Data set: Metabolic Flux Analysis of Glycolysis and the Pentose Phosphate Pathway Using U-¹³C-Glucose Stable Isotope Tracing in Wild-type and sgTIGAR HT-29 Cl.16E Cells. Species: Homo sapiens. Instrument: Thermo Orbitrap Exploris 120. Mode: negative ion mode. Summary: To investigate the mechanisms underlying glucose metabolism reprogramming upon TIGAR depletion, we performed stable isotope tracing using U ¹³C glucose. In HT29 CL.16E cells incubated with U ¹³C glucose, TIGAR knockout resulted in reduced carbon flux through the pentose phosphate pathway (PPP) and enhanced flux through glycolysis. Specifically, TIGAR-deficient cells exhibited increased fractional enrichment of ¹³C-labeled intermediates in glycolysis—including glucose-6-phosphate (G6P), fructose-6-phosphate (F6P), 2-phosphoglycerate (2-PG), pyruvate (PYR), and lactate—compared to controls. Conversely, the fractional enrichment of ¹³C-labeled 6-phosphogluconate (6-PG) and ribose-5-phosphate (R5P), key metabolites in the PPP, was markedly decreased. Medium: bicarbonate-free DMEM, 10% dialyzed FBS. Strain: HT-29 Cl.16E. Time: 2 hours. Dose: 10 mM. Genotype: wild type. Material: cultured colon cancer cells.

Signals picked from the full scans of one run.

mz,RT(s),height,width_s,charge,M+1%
162.0319,336,2.5e5,1,-,-
120.0316,336,2.4e5,12,-,-
116.0256,336,2.2e5,2,-,-
716.0804,336,2.1e5,3,1,53
74.0248,336,2.1e5,9,-,-
231.0623,336,1.8e6,1,1,13
201.0255,336,1.7e6,2,-,-
133.0143,336,9.9e5,5,-,-
732.0407,336,6.2e5,4,1,32
217.0030,336,4.4e5,17,-,-
167.0462,336,3.9e5,1,-,-
115.0037,336,3.8e5,4,-,-
128.0354,336,3.7e5,9,-,-
203.0230,336,3.3e5,6,-,-
217.0466,336,2.5e5,1,-,-
814.0446,336,2.4e5,4,-,-
101.0244,336,2.1e5,2,-,-
146.0459,336,1.8e5,4,-,-
116.9286,337,8.5e5,4,-,-
379.0860,337,2.4e5,3,2,35
290.0653,337,2.0e5,4,-,-
194.9058,337,1.4e6,2,-,-
308.0759,337,3.6e5,3,-,-
306.0692,337,2.5e5,2,-,-
305.0231,338,3.1e5,5,1,11
195.9058,338,2.2e5,4,-,-
154.9474,338,1.7e5,4,-,-
146.9660,338,1.7e6,3,-,-
300.0490,338,7.6e5,3,1,11
143.9915,338,4.6e5,4,-,-
154.0622,338,2.4e5,4,-,-
387.0262,338,2.2e5,4,1,21
335.0263,338,4.4e5,2,1,14
422.0461,338,2.5e5,2,1,20
316.0544,338,2.4e5,2,-,-
201.0255,339,1.5e6,1,-,-
340.0429,339,6.5e5,2,1,17
317.0577,339,2.2e5,3,-,-
131.0350,339,1.9e5,2,-,-
174.0408,339,3.9e5,2,1,9
133.0143,339,4.8e5,1,-,-
89.0244,339,3.2e5,1,-,-
116.9725,339,2.6e5,4,-,-
366.9908,339,2.1e5,5,-,-
116.9286,340,6.9e5,2,-,-
354.0312,340,2.3e5,2,-,-
250.0462,340,2.2e5,2,-,-
168.0431,340,9.5e5,2,1,5
85.0295,340,3.4e5,2,-,-
364.9607,340,2.6e5,1,-,-
103.0401,340,2.2e5,1,-,-
133.0143,340,1.1e6,1,-,-
282.9577,340,4.7e5,1,-,-
101.0244,340,2.8e5,2,-,-
151.0433,340,2.0e5,1,-,-
456.8463,341,9.3e5,1,-,-
160.0252,341,6.6e5,1,-,-
96.9600,341,5.9e5,1,-,-
136.0074,341,2.4e5,1,-,-
234.0287,341,2.3e5,2,-,-
87.0088,341,1.8e5,1,-,-
426.0128,341,1.3e6,1,1,14
202.9690,341,8.7e5,1,-,-
554.8232,341,8.2e5,1,-,-
193.0264,341,6.0e5,2,-,-
216.9846,341,4.1e5,1,-,-
168.9812,341,4.1e5,1,-,-
336.0694,341,3.0e5,2,-,-
232.0130,341,2.5e5,1,-,-
124.0074,341,2.0e5,1,-,-
195.0331,341,1.9e5,1,-,-
453.0183,341,6.0e5,2,-,-
393.1085,341,7.5e5,2,-,-
338.9887,341,6.2e5,4,-,-
298.8583,341,4.4e5,5,-,-
258.9265,341,3.8e5,3,-,-
552.9587,341,3.3e5,1,-,-
550.9955,341,2.4e5,2,-,-
554.7789,341,2.4e5,6,-,-
513.8225,341,2.1e5,2,-,-
416.8501,342,8.5e5,4,-,-
610.7995,342,4.2e5,4,-,-
606.8339,342,3.0e5,4,-,-
316.9096,342,2.8e5,4,-,-
496.8628,342,2.4e5,2,-,-
412.8697,342,1.7e6,5,-,-
586.8540,342,8.1e5,4,-,-
330.8794,342,6.1e5,5,-,-
532.8287,342,3.1e5,8,-,-
178.9601,342,3.0e5,9,-,-
296.8823,342,2.8e5,4,-,-
247.0320,342,2.6e5,4,-,-
398.8861,342,1.8e6,5,-,-
397.8897,342,8.5e5,4,-,-
202.9323,342,7.9e5,5,-,-
416.8426,342,7.2e5,5,-,-
232.9024,342,5.2e5,3,-,-
318.9198,342,4.2e5,5,-,-
732.7221,342,2.3e5,4,-,-
336.8874,342,1.9e6,8,-,-
434.8641,342,1.9e6,8,-,-
488.8772,342,1.3e6,4,-,-
556.7866,342,6.1e5,4,-,-
804.2182,342,4.9e5,3,-,-
826.7715,342,4.2e5,4,-,-
608.8360,342,3.8e5,5,-,-
521.9835,342,3.8e5,2,-,-
450.8381,342,2.8e5,8,-,-
275.0448,342,2.8e5,3,-,-
280.9465,342,2.2e5,4,-,-
201.0710,343,1.6e6,4,1,15
296.8948,343,1.3e6,5,-,-
676.7453,343,3.3e5,4,-,-
300.9092,343,3.0e5,4,-,-
534.8047,343,7.6e5,5,-,-
178.9726,343,4.5e5,6,-,-
518.8448,343,2.4e5,5,-,-
684.8305,343,4.6e5,4,-,-
654.7637,343,3.9e5,5,-,-
398.9085,343,2.9e5,3,-,-
458.8099,343,2.8e5,4,-,-
755.8014,343,2.5e5,2,-,-
195.9506,343,2.2e5,5,-,-
618.7851,343,2.1e5,4,-,-
532.8410,344,1.4e6,7,-,-
706.8128,344,4.2e5,3,-,-
428.8561,344,3.8e5,4,-,-
632.7818,344,2.6e5,5,-,-
279.9491,344,2.0e5,5,-,-
752.7404,344,1.8e5,4,-,-
415.8451,344,9.5e5,5,-,-
260.9391,344,5.7e5,5,-,-
804.7895,344,3.2e5,4,-,-
474.8126,344,3.2e5,3,-,-
652.7557,344,2.8e5,4,-,-
390.9003,344,1.8e6,5,-,-
254.9132,344,1.1e6,2,-,-
174.9469,344,9.4e5,7,-,-
318.8768,344,8.4e5,8,-,-
510.8590,344,6.0e5,6,-,-
152.9864,344,5.4e5,3,-,-
195.0332,344,3.8e5,2,-,-
420.8681,344,3.5e5,4,-,-
592.8198,344,2.4e5,5,-,-
237.9024,344,2.4e5,3,-,-
630.8183,345,8.7e5,6,-,-
581.8294,345,2.2e5,2,-,-
92.0345,345,2.1e5,13,-,-
296.8695,345,1.8e5,2,-,-
85.0043,345,3.0e5,9,-,-
848.7539,345,2.8e5,4,-,-
679.8063,345,2.3e5,3,-,-
924.7475,345,2.2e5,3,-,-
728.7951,345,4.9e5,6,-,-
176.9425,345,2.3e5,2,-,-
619.8264,345,2.2e5,3,-,-
946.7292,345,1.9e5,3,-,-
535.0371,345,5.0e5,1,-,-
434.8519,345,3.4e5,8,-,-
228.0626,345,2.2e5,2,-,-
197.8950,346,1.6e6,4,1,17
265.1479,346,3.8e5,6,-,-
234.0286,346,3.6e5,2,-,-
540.0539,346,2.8e5,2,-,-
176.8898,346,2.1e5,4,-,-
352.8612,346,1.8e5,5,-,-
112.9225,346,1.7e5,2,-,-
193.0264,346,6.1e5,1,-,-
299.1183,346,2.8e5,2,-,-
621.1665,346,2.7e5,2,-,-
622.1701,346,1.0e6,2,1,25
399.1018,346,5.6e5,2,-,-
322.0445,346,5.4e5,2,1,13
179.8844,346,3.5e5,5,-,-
733.0985,346,1.8e5,2,-,-
290.0882,346,1.0e6,2,1,14
293.0983,346,8.6e5,2,-,-
194.9004,346,8.2e5,2,-,-
78.9604,346,7.2e5,4,-,-
198.8932,346,5.0e5,5,-,-
397.0952,346,5.0e5,2,-,-
166.9751,346,3.0e5,3,-,-
641.8088,346,2.4e5,3,-,-
301.1250,346,2.2e5,3,-,-
141.0169,347,1.5e6,2,-,-
624.1768,347,9.3e5,2,1,16
117.0104,347,8.9e5,1,-,-
870.7355,347,3.0e5,5,-,-
296.9824,347,2.5e5,3,-,-
118.0137,347,1.2e6,2,-,-
554.8230,347,9.3e5,5,-,-
652.8004,347,7.3e5,4,-,-
750.7774,347,5.0e5,4,-,-
229.0119,347,3.3e5,2,-,-
456.8462,348,6.8e5,4,-,-
238.9770,348,5.4e5,2,-,-
674.7822,348,3.5e5,3,-,-
772.7588,348,3.1e5,5,-,-
576.8049,348,3.0e5,2,-,-
240.9837,348,2.0e5,2,-,-
277.0283,348,8.5e5,2,-,-
274.0253,348,4.5e5,2,-,-
119.0169,348,2.7e5,3,-,-
333.9546,348,2.3e5,2,-,-
279.0351,348,2.1e5,2,-,-
202.9689,348,2.0e5,6,-,-
203.0230,348,1.8e5,4,-,-
275.0216,348,1.6e6,2,1,21
331.9477,348,4.5e5,2,-,-
278.0317,348,4.1e5,2,-,-
276.0319,348,1.8e5,2,-,-
408.0117,348,8.2e5,2,-,-
247.0320,348,4.1e5,2,-,-
696.0434,348,3.3e5,2,-,-
810.9861,348,2.5e5,1,-,-
789.0041,348,2.5e5,1,-,-
141.0170,349,1.8e6,2,-,-
118.0138,349,1.5e6,5,-,-
691.0268,349,1.2e6,2,-,-
593.0497,349,9.4e5,2,-,-
137.0277,349,8.8e5,3,-,-
545.9811,349,7.3e5,1,1,16
72.9931,349,7.2e5,7,-,-
119.0171,349,4.1e5,3,-,-
713.0091,349,3.1e5,2,-,-
598.0665,349,3.0e5,2,-,-
323.0287,349,2.7e5,2,-,-
550.9976,349,2.6e5,1,-,-
643.9584,349,2.5e5,1,-,-
645.9003,349,2.4e5,1,-,-
74.0239,349,2.2e5,5,-,-
565.0478,349,1.6e6,2,1,19
575.0813,349,1.5e6,2,-,-
116.0071,349,1.2e6,3,-,-
241.0119,349,1.1e6,2,1,10
73.0206,349,6.2e5,3,-,-
568.0578,349,4.6e5,2,1,50
427.9642,349,4.3e5,1,-,-
525.9406,349,3.6e5,1,-,-
547.9234,349,3.6e5,1,-,-
174.9884,349,1.8e5,9,-,-
448.0041,349,5.3e5,2,1,15
150.9707,349,3.9e5,2,-,-
804.0855,349,3.5e5,1,-,-
453.0209,349,2.6e5,2,1,33
736.9772,349,2.0e5,1,-,-
111.0088,349,9.8e5,1,-,-
508.0126,349,6.7e5,2,1,28
429.0321,349,6.4e5,2,-,-
659.0400,349,4.7e5,2,-,-
639.0002,349,4.2e5,1,-,-
513.0296,349,2.6e5,2,1,34
535.0372,349,2.3e5,2,-,-
664.0567,349,2.1e5,2,-,-
848.0939,349,2.0e5,2,-,-
637.0579,350,6.1e5,2,1,32
430.0356,350,5.5e5,3,-,-
405.9822,350,2.9e5,4,-,-
642.0746,350,2.6e5,2,1,36
617.0179,350,1.9e5,3,-,-
90.0278,350,1.8e5,6,-,-
730.0771,350,9.0e5,2,1,20
941.1125,350,6.7e5,2,-,-
329.9749,350,2.0e5,2,-,-
519.0412,350,1.6e6,2,1,11
89.0244,350,1.1e6,9,-,-
72.0172,350,6.6e5,5,-,-
271.9843,350,4.2e5,2,-,-
409.9537,350,3.0e5,3,-,-
903.1146,350,1.9e5,1,-,-
232.0105,351,1.9e6,3,1,7
158.9254,351,1.7e6,2,-,-
501.0307,351,1.4e6,2,1,11
443.0463,351,1.3e6,2,1,8
865.1182,351,1.2e6,2,1,20
311.9769,351,1.0e6,2,-,-
195.0331,351,5.3e5,2,-,-
200.9472,351,5.1e5,2,-,-
403.0537,351,4.5e5,2,-,-
387.9718,351,3.3e5,2,-,-
102.9703,351,2.9e5,2,-,-
614.0892,351,2.2e5,2,-,-
70.2337,351,2.0e5,2,-,-
211.0255,351,1.9e5,2,-,-
1008.6328,351,1.9e5,2,-,-
654.0822,351,1.3e6,2,1,14
137.0277,351,8.0e5,1,-,-
259.0224,351,4.5e5,3,-,-
244.9972,351,3.7e5,2,-,-
755.0745,351,3.1e5,3,-,-
523.0126,351,3.1e5,2,-,-
952.1035,351,2.4e5,1,-,-
948.6536,351,2.4e5,1,-,-
88.0404,351,2.3e5,5,-,-
274.0085,351,1.9e5,3,-,-
120.9809,351,1.9e6,1,-,-
112.0517,351,1.4e6,2,1,6
308.0055,351,9.4e5,3,-,-
752.0596,351,7.9e5,3,1,16
963.0946,351,5.9e5,2,1,14
377.0335,351,3.8e5,3,2,25
116.0256,351,2.4e5,6,-,-
322.0446,351,2.2e5,2,-,-
476.0781,351,2.1e5,2,-,-
541.0231,351,8.1e5,4,1,12
87.0087,351,4.4e5,8,-,-
850.0360,351,3.6e5,3,-,-
774.0416,351,3.0e5,3,-,-
676.0641,351,2.8e5,3,-,-
887.1000,351,2.6e5,2,-,-
985.0762,351,2.2e5,3,-,-
639.0002,352,4.3e5,1,-,-
300.8662,352,2.8e5,3,-,-
872.0183,352,2.7e5,2,-,-
238.9770,352,2.0e5,2,-,-
894.0002,352,1.9e5,1,-,-
329.9874,352,7.5e5,5,-,-
563.0050,352,4.3e5,2,-,-
351.9693,352,4.2e5,3,-,-
660.9829,352,3.0e5,2,-,-
758.9596,352,2.2e5,2,-,-
364.9678,352,2.1e5,2,-,-
497.1019,352,2.0e5,2,-,-
137.0277,352,5.6e5,5,-,-
197.0398,352,4.9e5,3,-,-
427.9642,352,3.2e5,2,-,-
88.0404,352,2.9e5,2,-,-
157.0143,352,2.4e5,5,-,-
471.9281,352,2.1e5,2,-,-
780.9416,352,1.7e5,1,-,-
196.0365,352,6.6e5,6,-,-
195.0331,352,5.5e5,4,-,-
547.9231,352,3.4e5,2,-,-
449.9462,352,2.8e5,2,-,-
667.8826,352,2.0e5,2,-,-
569.9052,352,1.9e5,2,-,-
133.0181,352,1.8e5,1,-,-
118.0141,353,7.6e5,1,-,-
318.8768,353,6.4e5,4,-,-
113.0155,353,3.5e5,4,-,-
219.0623,353,3.3e5,2,-,-
175.0248,353,2.3e5,5,-,-
216.9284,353,5.0e5,6,-,-
73.0206,353,3.1e5,2,-,-
331.9478,354,2.5e5,4,-,-
434.8641,354,1.9e5,5,-,-
467.0912,354,1.3e6,2,1,16
194.9465,354,5.4e5,2,-,-
336.8874,354,5.0e5,5,-,-
456.8461,354,4.3e5,6,-,-
149.0092,354,2.8e5,3,-,-
238.9104,354,2.4e5,6,-,-
554.8230,354,2.1e5,4,-,-
203.0673,354,2.0e5,2,-,-
478.8281,354,2.0e5,6,-,-
340.8586,354,2.0e5,6,-,-
314.9054,354,1.8e5,5,-,-
165.0193,355,4.7e5,3,1,10
129.0194,355,4.0e5,2,-,-
121.0295,355,3.5e5,3,-,-
576.8052,355,3.4e5,5,-,-
116.9286,355,3.3e5,4,-,-
154.9656,355,3.0e5,4,-,-
119.0171,355,2.2e5,6,-,-
358.8692,355,1.9e5,6,-,-
500.8101,355,1.8e5,5,-,-
112.0517,355,1.1e6,3,-,-
72.0172,355,3.9e5,3,-,-
260.8923,355,3.4e5,6,-,-
175.0158,355,9.4e5,1,-,-
73.0206,355,5.5e5,1,-,-
132.0293,355,4.1e5,1,-,-
131.0260,355,3.8e5,1,-,-
265.0426,356,1.7e6,3,-,-
72.0172,356,5.9e5,2,-,-
116.9286,356,3.8e5,1,-,-
385.0014,356,2.0e5,2,-,-
173.0091,356,1.1e6,1,1,16
88.0395,356,7.4e5,1,-,-
73.0206,356,6.5e5,1,-,-
296.0565,357,6.7e5,2,-,-
365.5200,357,2.4e5,3,2,28
732.0476,357,2.1e5,2,1,19
111.0088,357,1.1e6,2,-,-
87.0362,357,1.0e6,2,-,-
88.0396,357,8.8e5,2,-,-
131.0261,357,8.5e5,2,-,-
114.0189,357,4.0e5,3,-,-
89.0429,357,2.9e5,2,-,-
113.0155,357,2.9e5,3,-,-
173.0092,357,1.3e6,2,1,13
112.0122,357,1.2e6,2,-,-
132.0294,357,1.2e6,2,-,-
89.0244,357,5.5e5,1,-,-
178.0259,357,2.9e5,3,-,-
112.0122,357,1.1e6,2,-,-
342.8954,357,2.7e5,5,-,-
282.9577,358,5.2e5,6,-,-
424.8985,358,1.7e5,5,-,-
194.9058,358,5.0e5,6,-,-
